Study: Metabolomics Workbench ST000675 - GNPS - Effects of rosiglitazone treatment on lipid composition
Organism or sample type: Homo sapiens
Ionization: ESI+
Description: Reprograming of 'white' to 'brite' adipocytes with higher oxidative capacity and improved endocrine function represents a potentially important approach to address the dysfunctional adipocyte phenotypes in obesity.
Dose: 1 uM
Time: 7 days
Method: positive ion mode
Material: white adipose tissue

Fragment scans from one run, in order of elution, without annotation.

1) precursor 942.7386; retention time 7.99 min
m/z | 942.731 | 925.709 | 907.701 | 601.521 | 643.456 | 645.469 | 627.464 | 599.508 | 575.505 | 625.447 | 896.667 | 889.694 | 529.390 | 597.480 | 669.476 | 924.711 | 840.656 | 797.624 | 816.642 | 289.181 | 573.484 | 891.706 | 547.472 | 651.460 | 870.686 | 571.430 | 809.627 | 337.274 | 543.404 | 515.370 | 549.492 | 307.189 | 491.369 | 854.659 | 671.482 | 823.634
I | 100 | 21 | 12 | 8 | 7 | 5 | 5 | 4 | 3 | 2 | 2 | 2 | 2 | 2 | 1 | 1 | 1 | 1 | 1 | 1 | 1 | 1 | 1 | 1 | 1 | 1 | 1 | 1 | 1 | 1 | 1 | 1 | 1 | 1 | 1 | 1

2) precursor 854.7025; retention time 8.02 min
m/z | 837.660 | 521.384 | 557.423 | 599.502 | 577.521 | 495.366 | 766.562 | 836.646 | 563.465 | 819.697 | 559.435 | 819.652 | 759.610 | 523.471 | 600.510 | 503.374 | 765.554 | 221.154 | 531.408 | 611.472 | 777.636 | 521.450 | 605.544 | 794.661 | 575.496 | 801.661 | 589.479 | 556.410 | 613.482 | 714.531 | 537.396 | 184.072 | 555.409 | 523.425 | 579.524 | 836.692
I | 100 | 75 | 67 | 63 | 52 | 50 | 31 | 24 | 17 | 15 | 14 | 14 | 12 | 9 | 7 | 7 | 6 | 6 | 6 | 6 | 6 | 6 | 6 | 5 | 5 | 5 | 5 | 5 | 5 | 5 | 4 | 4 | 4 | 4 | 4 | 4

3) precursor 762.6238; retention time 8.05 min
m/z | 762.619 | 603.534 | 463.343 | 489.358 | 577.521 | 745.596 | 465.354 | 461.332 | 491.367 | 573.495 | 393.301 | 629.559 | 313.276 | 604.530 | 467.422 | 151.079 | 265.256 | 549.503 | 184.075 | 239.239 | 537.493 | 480.378 | 575.494
I | 100 | 44 | 30 | 25 | 20 | 18 | 4 | 3 | 2 | 2 | 2 | 2 | 2 | 2 | 1 | 1 | 1 | 1 | 1 | 1 | 1 | 1 | 1

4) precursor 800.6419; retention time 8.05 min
m/z | 800.639 | 783.613 | 575.504 | 527.374 | 503.370 | 549.487 | 601.523 | 501.363 | 466.368 | 467.360 | 629.557 | 579.529 | 337.282 | 765.613 | 529.388 | 782.669 | 518.390 | 578.520 | 440.345 | 461.333 | 313.273 | 465.362 | 555.398 | 765.661 | 191.104 | 441.337 | 339.288 | 577.526 | 543.413 | 311.260 | 453.355
I | 100 | 69 | 41 | 30 | 18 | 13 | 7 | 6 | 5 | 5 | 5 | 4 | 4 | 4 | 4 | 4 | 4 | 4 | 3 | 3 | 3 | 2 | 2 | 2 | 2 | 2 | 2 | 2 | 2 | 1 | 1

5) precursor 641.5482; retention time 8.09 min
m/z | 641.556 | 606.547 | 536.476 | 368.287 | 367.279 | 623.607 | 604.536 | 382.306 | 466.388 | 341.300 | 370.307 | 522.457 | 356.285 | 342.292 | 340.288 | 369.297 | 398.328 | 454.403 | 341.268 | 605.549 | 564.502 | 381.307 | 396.326 | 606.589 | 339.294 | 381.290 | 624.572 | 535.475 | 344.313 | 550.496 | 605.521 | 605.607 | 440.400 | 342.316 | 343.302 | 454.388
I | 100 | 44 | 14 | 11 | 11 | 10 | 9 | 8 | 8 | 7 | 6 | 6 | 5 | 5 | 5 | 4 | 4 | 4 | 4 | 4 | 4 | 3 | 3 | 3 | 3 | 3 | 3 | 2 | 2 | 2 | 2 | 2 | 2 | 2 | 2 | 2

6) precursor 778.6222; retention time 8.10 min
m/z | 479.343 | 603.536 | 761.630 | 505.389 | 481.378 | 575.504 | 477.320 | 467.413 | 521.461 | 561.452 | 743.619 | 533.420 | 589.518 | 519.441 | 547.474 | 493.390 | 507.408 | 577.517 | 523.478 | 504.377 | 589.481 | 549.491 | 491.385 | 491.408 | 265.252 | 339.291 | 277.218 | 478.359 | 591.490 | 465.395 | 519.406 | 179.142 | 573.492 | 493.422 | 579.529 | 563.500
I | 100 | 68 | 57 | 55 | 28 | 18 | 13 | 12 | 12 | 12 | 11 | 11 | 9 | 8 | 8 | 7 | 7 | 6 | 6 | 5 | 5 | 5 | 4 | 4 | 3 | 3 | 3 | 3 | 3 | 3 | 3 | 3 | 2 | 2 | 2 | 2

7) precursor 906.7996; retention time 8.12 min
m/z | 871.737 | 615.498 | 591.499 | 575.503 | 889.731 | 589.478 | 561.486 | 731.582 | 617.513 | 613.482 | 853.725 | 855.705 | 577.519 | 593.503 | 592.496 | 633.493 | 547.400 | 573.484 | 279.232 | 587.465 | 888.713 | 603.537 | 632.500 | 353.269 | 489.358 | 601.525 | 491.376 | 549.481 | 601.481 | 529.386 | 563.507 | 614.482 | 619.523
I | 100 | 75 | 53 | 51 | 21 | 17 | 15 | 12 | 11 | 11 | 10 | 10 | 8 | 7 | 5 | 5 | 4 | 4 | 4 | 3 | 3 | 3 | 3 | 3 | 3 | 2 | 2 | 2 | 2 | 2 | 2 | 2 | 2

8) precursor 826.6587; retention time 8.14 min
m/z | 826.661 | 809.628 | 575.499 | 601.517 | 527.376 | 529.389 | 553.392 | 577.524 | 791.625 | 467.354 | 493.378 | 535.436 | 551.506 | 791.673 | 605.539 | 549.488 | 535.402 | 555.408 | 509.382 | 466.363 | 563.466 | 339.294 | 531.401 | 465.363 | 604.548 | 552.400 | 525.382 | 495.421 | 553.447 | 523.459 | 808.682 | 337.271 | 507.407 | 487.355 | 313.274 | 339.282
I | 100 | 51 | 25 | 21 | 17 | 15 | 12 | 8 | 7 | 7 | 7 | 5 | 5 | 5 | 5 | 3 | 3 | 3 | 3 | 3 | 3 | 3 | 2 | 2 | 2 | 2 | 2 | 2 | 2 | 2 | 2 | 2 | 1 | 1 | 1 | 1

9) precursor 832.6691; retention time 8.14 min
m/z | 832.672 | 797.665 | 533.384 | 535.400 | 601.519 | 519.440 | 597.487 | 815.648 | 517.423 | 545.458 | 779.654 | 571.469 | 543.444 | 589.482 | 261.220 | 559.399 | 561.433 | 599.501
I | 100 | 57 | 30 | 28 | 25 | 9 | 9 | 5 | 5 | 4 | 3 | 2 | 2 | 2 | 2 | 1 | 1 | 1

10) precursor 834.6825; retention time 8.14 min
m/z | 834.679 | 561.414 | 535.397 | 799.668 | 577.519 | 817.660 | 603.530 | 537.403 | 534.390 | 533.383 | 467.376 | 493.386 | 536.405 | 519.439 | 602.520 | 223.131 | 545.458 | 601.518 | 599.497 | 781.649 | 563.454 | 605.550 | 517.385 | 543.404 | 521.447 | 573.484 | 537.451 | 598.492 | 747.623 | 520.446 | 575.496 | 88.113 | 547.391 | 265.253 | 339.289 | 474.375
I | 100 | 31 | 22 | 20 | 19 | 8 | 5 | 3 | 3 | 3 | 3 | 3 | 3 | 3 | 2 | 2 | 2 | 2 | 2 | 1 | 1 | 1 | 1 | 1 | 1 | 1 | 1 | 1 | 1 | 1 | 1 | 1 | 1 | 1 | 1 | 1

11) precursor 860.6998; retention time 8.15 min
m/z | 860.695 | 561.415 | 603.534 | 825.667 | 843.668 | 587.430 | 223.133 | 543.407 | 577.522 | 493.390 | 559.402
I | 100 | 70 | 27 | 9 | 9 | 5 | 3 | 3 | 3 | 2 | 2

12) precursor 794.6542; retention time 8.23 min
m/z | 794.660 | 521.382 | 577.515 | 495.370 | 575.503 | 497.383 | 759.645 | 503.409 | 777.648 | 477.394 | 494.392 | 745.593 | 493.386 | 523.413 | 535.407 | 479.376 | 520.402 | 453.360 | 563.501 | 741.627 | 264.266 | 605.532 | 603.518 | 489.347 | 531.440 | 507.367 | 741.659 | 519.400 | 339.290 | 602.525 | 605.562
I | 100 | 37 | 22 | 16 | 12 | 10 | 10 | 7 | 4 | 3 | 3 | 2 | 2 | 2 | 2 | 1 | 1 | 1 | 1 | 1 | 1 | 1 | 1 | 1 | 1 | 1 | 1 | 1 | 1 | 1 | 1

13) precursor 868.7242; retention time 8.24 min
m/z | 868.720 | 523.471 | 561.447 | 851.675 | 589.484 | 817.691 | 693.562 | 439.340 | 571.436 | 467.372 | 577.442 | 535.399 | 477.361 | 577.514 | 605.472 | 509.379 | 493.381 | 599.505 | 313.275 | 505.390 | 833.688 | 799.695 | 850.698 | 586.447 | 285.243 | 833.643 | 465.354 | 495.362 | 293.212 | 277.217 | 533.451 | 612.470 | 734.614 | 506.392 | 773.646 | 507.376
I | 100 | 21 | 11 | 7 | 6 | 6 | 4 | 4 | 3 | 2 | 2 | 2 | 2 | 2 | 2 | 1 | 1 | 1 | 1 | 1 | 1 | 1 | 1 | 1 | 1 | 1 | 1 | 1 | 1 | 1 | 1 | 1 | 1 | 1 | 1 | 1

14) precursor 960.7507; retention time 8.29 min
m/z | 960.751 | 601.519 | 575.505 | 491.374 | 493.388 | 836.664 | 891.700 | 577.522 | 790.661 | 543.402 | 531.406 | 653.472 | 537.381 | 337.275 | 603.531 | 629.479 | 925.724 | 909.715 | 850.677 | 545.421 | 339.288 | 837.697 | 563.391 | 539.389 | 533.416 | 551.394 | 565.413 | 313.275 | 535.400 | 627.464 | 551.502 | 907.708 | 559.434 | 557.421 | 549.493 | 263.238
I | 100 | 15 | 14 | 5 | 5 | 3 | 2 | 2 | 2 | 2 | 2 | 2 | 2 | 2 | 1 | 1 | 1 | 1 | 1 | 1 | 1 | 1 | 1 | 1 | 1 | 1 | 1 | 1 | 1 | 1 | 1 | 1 | 1 | 1 | 1 | 1

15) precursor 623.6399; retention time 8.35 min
m/z | 338.279 | 605.605 | 337.275 | 339.290 | 340.294 | 264.269 | 265.272 | 606.556 | 587.597 | 268.300 | 269.303 | 236.237 | 341.306 | 605.540 | 237.241 | 282.280 | 283.282 | 575.596
I | 100 | 96 | 86 | 25 | 23 | 21 | 18 | 11 | 10 | 9 | 8 | 8 | 6 | 6 | 5 | 3 | 2 | 2

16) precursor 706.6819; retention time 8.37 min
m/z | 409.332 | 519.442 | 489.395 | 435.347 | 573.488 | 491.410 | 517.425 | 463.378 | 407.316 | 601.519 | 689.569 | 545.457 | 263.237 | 411.348 | 135.117 | 671.565 | 245.227
I | 100 | 75 | 71 | 46 | 41 | 30 | 26 | 23 | 21 | 20 | 17 | 11 | 7 | 5 | 3 | 3 | 2

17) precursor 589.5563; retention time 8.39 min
m/z | 589.554 | 307.297 | 571.457 | 340.358 | 149.122 | 277.212 | 97.102 | 341.367 | 111.121 | 267.290 | 266.282 | 163.145 | 249.182 | 57.072 | 572.514 | 137.125 | 133.098 | 125.101 | 185.135 | 161.131
I | 100 | 2 | 2 | 2 | 2 | 1 | 1 | 1 | 1 | 1 | 1 | 1 | 1 | 1 | 1 | 1 | 1 | 1 | 1 | 1

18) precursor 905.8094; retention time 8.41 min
m/z | 870.725 | 614.486 | 576.507 | 852.714 | 746.600 | 575.505 | 590.486 | 613.483 | 888.735 | 588.470 | 632.496 | 592.500 | 589.483 | 616.502 | 770.636 | 587.468 | 631.491 | 591.497 | 277.217 | 745.595 | 490.361 | 532.408 | 492.376 | 578.520 | 491.371 | 615.497 | 489.357 | 756.620 | 508.408 | 887.750 | 531.405 | 507.406 | 468.378 | 278.219 | 467.373 | 577.517
I | 100 | 56 | 52 | 35 | 30 | 27 | 25 | 24 | 22 | 15 | 14 | 13 | 13 | 11 | 11 | 8 | 7 | 7 | 7 | 7 | 6 | 6 | 6 | 6 | 5 | 5 | 5 | 4 | 4 | 4 | 4 | 4 | 3 | 3 | 3 | 3

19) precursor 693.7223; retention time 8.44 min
m/z | 693.721 | 658.583 | 88.115 | 676.594 | 396.356 | 395.354 | 606.616 | 337.276 | 338.276 | 394.340 | 340.293 | 393.337 | 339.291 | 630.613 | 648.634 | 588.609 | 368.324 | 262.255 | 578.533 | 266.285
I | 100 | 95 | 49 | 24 | 20 | 16 | 16 | 15 | 14 | 14 | 11 | 11 | 10 | 10 | 4 | 4 | 3 | 2 | 2 | 2

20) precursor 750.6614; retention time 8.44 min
m/z | 750.653 | 88.114 | 521.460 | 547.472 | 575.500 | 439.380 | 549.486 | 477.352 | 519.439 | 733.586 | 451.340 | 603.529 | 549.509 | 715.561 | 453.323 | 339.290 | 477.305 | 102.130 | 465.398 | 493.425 | 467.410 | 645.620 | 733.618 | 437.370 | 479.410
I | 100 | 36 | 6 | 5 | 4 | 4 | 4 | 3 | 3 | 3 | 3 | 2 | 2 | 2 | 2 | 1 | 1 | 1 | 1 | 1 | 1 | 1 | 1 | 1 | 1

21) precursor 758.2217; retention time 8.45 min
m/z | 758.220 | 281.054 | 503.107 | 739.652 | 341.018 | 429.093 | 355.073 | 415.029 | 221.087 | 207.029 | 326.967 | 147.066 | 415.045 | 689.612 | 295.100 | 740.656 | 711.656 | 266.996 | 400.993 | 722.634 | 693.640 | 637.085 | 624.519 | 265.023
I | 100 | 16 | 13 | 11 | 9 | 7 | 6 | 3 | 3 | 3 | 3 | 2 | 2 | 2 | 1 | 1 | 1 | 1 | 1 | 1 | 1 | 1 | 1 | 1

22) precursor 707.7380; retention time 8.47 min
m/z | 602.522 | 408.320 | 410.336 | 407.317 | 409.332 | 690.574 | 601.520 | 520.443 | 490.398 | 574.490 | 436.350 | 489.392 | 263.238 | 519.443 | 492.414 | 518.428 | 672.564 | 412.348 | 435.348 | 434.335 | 264.241 | 411.350 | 265.253
I | 100 | 64 | 62 | 47 | 45 | 19 | 13 | 12 | 10 | 10 | 6 | 5 | 4 | 4 | 4 | 4 | 4 | 4 | 3 | 3 | 3 | 2 | 2

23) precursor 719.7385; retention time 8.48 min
m/z | 719.737 | 88.114 | 632.632 | 422.338 | 398.340 | 684.603 | 614.613 | 266.284 | 421.339 | 547.475 | 702.620 | 604.534 | 517.416 | 701.659 | 604.518 | 397.335 | 702.560 | 544.442
I | 100 | 33 | 16 | 2 | 2 | 2 | 2 | 2 | 1 | 1 | 1 | 1 | 1 | 1 | 1 | 1 | 1 | 1

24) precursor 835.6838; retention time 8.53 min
m/z | 800.682 | 536.408 | 522.459 | 535.404 | 818.683 | 576.504 | 548.475 | 604.542 | 521.454 | 562.453 | 561.450 | 782.673 | 544.439 | 618.517 | 547.469 | 590.483 | 574.489 | 538.454 | 564.465 | 550.487 | 572.482 | 546.458 | 537.449 | 617.501 | 799.682 | 563.468 | 520.447 | 543.436 | 592.499 | 549.491 | 261.221 | 545.457 | 589.483 | 518.430 | 517.420 | 603.527
I | 100 | 28 | 27 | 20 | 19 | 17 | 16 | 15 | 14 | 12 | 11 | 10 | 10 | 10 | 10 | 9 | 8 | 8 | 8 | 7 | 7 | 6 | 6 | 5 | 5 | 5 | 5 | 5 | 5 | 5 | 4 | 4 | 4 | 4 | 4 | 3

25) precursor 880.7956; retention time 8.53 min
m/z | 589.483 | 845.722 | 551.503 | 721.597 | 277.217 | 607.487 | 827.708 | 549.486 | 863.727 | 863.681 | 561.455 | 617.513 | 465.357 | 577.520 | 591.498 | 239.237 | 563.466 | 227.129 | 491.410 | 313.276 | 862.755
I | 100 | 48 | 46 | 35 | 8 | 6 | 6 | 5 | 4 | 3 | 3 | 3 | 3 | 3 | 3 | 2 | 2 | 2 | 2 | 2 | 2

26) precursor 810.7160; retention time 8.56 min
m/z | 521.455 | 810.710 | 495.440 | 519.439 | 547.471 | 575.501 | 775.678 | 793.684 | 493.425 | 549.486 | 523.468 | 577.513 | 593.503 | 537.444 | 576.503 | 511.418 | 565.477 | 509.378
I | 100 | 97 | 52 | 48 | 36 | 34 | 31 | 28 | 28 | 25 | 19 | 9 | 4 | 4 | 3 | 3 | 3 | 2

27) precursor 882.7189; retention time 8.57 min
m/z | 865.690 | 591.491 | 847.726 | 573.485 | 585.449 | 611.465 | 590.485 | 587.466 | 723.600 | 553.509 | 552.506 | 571.472 | 609.451 | 549.486 | 589.481 | 277.216 | 551.501 | 722.599 | 575.503 | 829.724 | 593.512 | 599.501 | 275.201 | 613.482 | 219.175 | 583.431 | 561.448 | 597.485 | 619.524 | 864.682 | 565.480 | 563.468 | 609.504
I | 100 | 38 | 36 | 32 | 30 | 29 | 25 | 18 | 12 | 12 | 11 | 10 | 10 | 9 | 8 | 7 | 7 | 6 | 5 | 5 | 4 | 4 | 4 | 4 | 4 | 4 | 3 | 3 | 3 | 3 | 3 | 2 | 2

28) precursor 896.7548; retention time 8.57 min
m/z | 896.751 | 589.482 | 551.503 | 721.596 | 845.721 | 467.373 | 605.474 | 505.388 | 861.712 | 561.480 | 277.216 | 313.274 | 879.712 | 623.491 | 878.737 | 491.407 | 827.709 | 293.210 | 506.398 | 239.238 | 617.510 | 587.464 | 465.358 | 762.646 | 843.706
I | 100 | 29 | 27 | 11 | 9 | 6 | 6 | 3 | 2 | 2 | 2 | 2 | 2 | 1 | 1 | 1 | 1 | 1 | 1 | 1 | 1 | 1 | 1 | 1 | 1

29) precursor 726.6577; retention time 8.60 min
m/z | 726.650 | 523.476 | 495.439 | 88.114 | 467.410 | 551.504 | 709.599 | 453.356 | 549.493 | 607.567 | 481.385 | 427.378 | 579.544 | 445.374 | 429.363 | 691.571 | 691.641 | 360.256 | 439.386 | 369.352
I | 100 | 40 | 23 | 23 | 9 | 6 | 4 | 3 | 3 | 3 | 3 | 2 | 2 | 2 | 1 | 1 | 1 | 1 | 1 | 1

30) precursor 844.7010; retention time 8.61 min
m/z | 827.676 | 545.420 | 844.702 | 603.534 | 571.436 | 577.518 | 547.438 | 543.404 | 575.503 | 207.138 | 191.144
I | 100 | 85 | 57 | 40 | 21 | 18 | 11 | 6 | 5 | 2 | 2

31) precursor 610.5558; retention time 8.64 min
m/z | 575.501 | 313.274 | 337.271 | 339.287 | 593.517 | 327.291 | 311.264 | 593.611 | 311.251 | 263.237 | 353.299 | 245.235 | 121.098 | 311.296 | 593.560 | 81.070 | 97.104 | 159.119 | 355.066 | 325.270
I | 100 | 62 | 53 | 17 | 14 | 7 | 6 | 5 | 5 | 5 | 4 | 3 | 3 | 3 | 3 | 3 | 2 | 2 | 2 | 2

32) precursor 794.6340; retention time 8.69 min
m/z | 493.388 | 605.549 | 495.404 | 521.419 | 571.471 | 777.652 | 467.372 | 579.537 | 577.522 | 523.377 | 499.374 | 575.498 | 155.108 | 573.478
I | 100 | 70 | 69 | 40 | 13 | 9 | 8 | 7 | 7 | 4 | 3 | 2 | 2 | 2

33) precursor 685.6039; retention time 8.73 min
m/z | 685.605 | 580.528 | 411.337 | 412.342 | 410.335 | 385.324 | 384.318 | 579.526 | 386.325 | 409.331 | 578.521 | 383.317 | 650.602 | 552.493 | 551.497 | 668.586 | 466.391 | 438.367 | 439.364 | 413.355 | 468.407 | 524.462 | 240.240 | 414.364
I | 100 | 39 | 27 | 18 | 17 | 15 | 14 | 13 | 7 | 6 | 6 | 4 | 3 | 2 | 2 | 2 | 1 | 1 | 1 | 1 | 1 | 1 | 1 | 1

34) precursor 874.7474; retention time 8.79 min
m/z | 874.740 | 839.707 | 575.483 | 857.690 | 577.496 | 601.449 | 601.514 | 561.487 | 557.455 | 549.484 | 821.699 | 618.515 | 573.477 | 578.514 | 603.473 | 603.532 | 547.474 | 629.476 | 597.486 | 587.499 | 615.499 | 583.472 | 523.472 | 559.472 | 291.194 | 856.732 | 592.498 | 574.455 | 579.491 | 599.498 | 589.485 | 563.505 | 617.509 | 575.416 | 614.489 | 576.474
I | 100 | 57 | 29 | 28 | 17 | 10 | 10 | 7 | 5 | 4 | 4 | 4 | 4 | 4 | 4 | 3 | 3 | 3 | 3 | 3 | 3 | 2 | 2 | 2 | 2 | 2 | 2 | 2 | 2 | 2 | 2 | 1 | 1 | 1 | 1 | 1

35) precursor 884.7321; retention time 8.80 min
m/z | 867.703 | 884.726 | 587.467 | 613.482 | 573.488 | 611.467 | 575.503 | 589.482 | 277.217 | 585.452 | 599.503 | 849.689 | 219.175 | 275.203 | 597.488 | 179.143 | 615.497 | 601.518
I | 100 | 70 | 52 | 48 | 41 | 22 | 20 | 16 | 15 | 10 | 7 | 4 | 4 | 3 | 3 | 3 | 2 | 2

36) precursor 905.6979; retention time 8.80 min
m/z | 632.496 | 854.730 | 870.725 | 606.482 | 576.507 | 614.487 | 631.493 | 578.523 | 605.478 | 575.504 | 852.715 | 590.487 | 888.735 | 887.752 | 613.484 | 577.519 | 770.637 | 589.483 | 293.213 | 598.492 | 588.471 | 616.502 | 277.218 | 574.493 | 294.216 | 587.468 | 597.487 | 836.722 | 615.499 | 573.487 | 572.477 | 787.663 | 278.221 | 261.223 | 730.607 | 869.726
I | 100 | 97 | 87 | 75 | 71 | 58 | 52 | 48 | 42 | 42 | 39 | 37 | 30 | 30 | 28 | 28 | 21 | 19 | 19 | 18 | 14 | 14 | 12 | 11 | 9 | 7 | 7 | 7 | 7 | 7 | 6 | 6 | 5 | 5 | 5 | 4

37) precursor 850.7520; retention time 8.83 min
m/z | 523.471 | 815.690 | 577.444 | 605.478 | 559.439 | 833.685 | 587.473 | 561.490 | 573.485 | 719.581 | 535.471 | 551.430 | 275.201 | 549.486 | 577.516 | 547.468 | 293.211 | 533.458 | 563.500 | 575.505 | 313.273 | 797.693 | 603.530 | 349.237 | 633.501 | 285.244 | 521.455 | 551.497 | 601.522 | 125.097 | 549.422 | 253.143 | 801.666 | 463.376
I | 100 | 98 | 83 | 56 | 40 | 35 | 25 | 19 | 17 | 16 | 14 | 14 | 14 | 11 | 10 | 9 | 8 | 7 | 7 | 7 | 6 | 6 | 5 | 5 | 5 | 4 | 4 | 3 | 3 | 3 | 3 | 2 | 2 | 2

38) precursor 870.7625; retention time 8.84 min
m/z | 853.713 | 852.711 | 614.484 | 597.450 | 577.517 | 576.504 | 571.436 | 575.501 | 613.478 | 590.485 | 588.467 | 770.633 | 835.703 | 589.481 | 599.501 | 616.496 | 573.483 | 277.215 | 596.475 | 615.497 | 587.467 | 730.617 | 513.400 | 261.223 | 632.500 | 573.453 | 259.168 | 278.218 | 595.476 | 339.287 | 540.449
I | 100 | 53 | 41 | 25 | 22 | 22 | 22 | 22 | 19 | 13 | 9 | 8 | 8 | 7 | 7 | 6 | 6 | 5 | 5 | 4 | 3 | 3 | 3 | 3 | 3 | 2 | 2 | 2 | 2 | 2 | 2

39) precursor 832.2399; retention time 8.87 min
m/z | 832.237 | 355.070 | 281.050 | 600.506 | 429.091 | 341.015 | 221.081 | 503.106 | 489.057 | 589.485 | 415.027 | 573.483 | 577.119 | 602.513 | 599.484 | 599.507 | 575.477 | 575.507 | 521.466 | 815.676 | 601.503 | 814.648 | 415.045 | 400.983 | 797.650 | 535.421 | 531.398 | 88.111 | 815.196 | 577.522 | 147.066 | 615.500 | 207.030 | 266.995 | 295.106 | 533.409
I | 100 | 22 | 8 | 8 | 6 | 5 | 4 | 3 | 3 | 2 | 2 | 2 | 2 | 2 | 2 | 2 | 2 | 2 | 2 | 2 | 2 | 2 | 2 | 2 | 2 | 1 | 1 | 1 | 1 | 1 | 1 | 1 | 1 | 1 | 1 | 1

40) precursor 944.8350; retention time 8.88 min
m/z | 909.744 | 603.534 | 535.399 | 927.756 | 645.484 | 834.685 | 575.502 | 627.493 | 577.516 | 529.387 | 545.420 | 601.519 | 503.374 | 785.629 | 773.634 | 926.776 | 671.486 | 827.681 | 627.462 | 505.389 | 549.490 | 102.127 | 519.370 | 891.723 | 797.638 | 647.488 | 893.745 | 533.384 | 339.291 | 653.477 | 491.372 | 792.632 | 613.485 | 289.214 | 571.432 | 543.409
I | 100 | 89 | 75 | 69 | 42 | 32 | 22 | 20 | 19 | 18 | 16 | 14 | 14 | 14 | 13 | 12 | 9 | 9 | 9 | 8 | 8 | 7 | 7 | 7 | 7 | 7 | 6 | 6 | 6 | 6 | 6 | 5 | 5 | 5 | 4 | 4
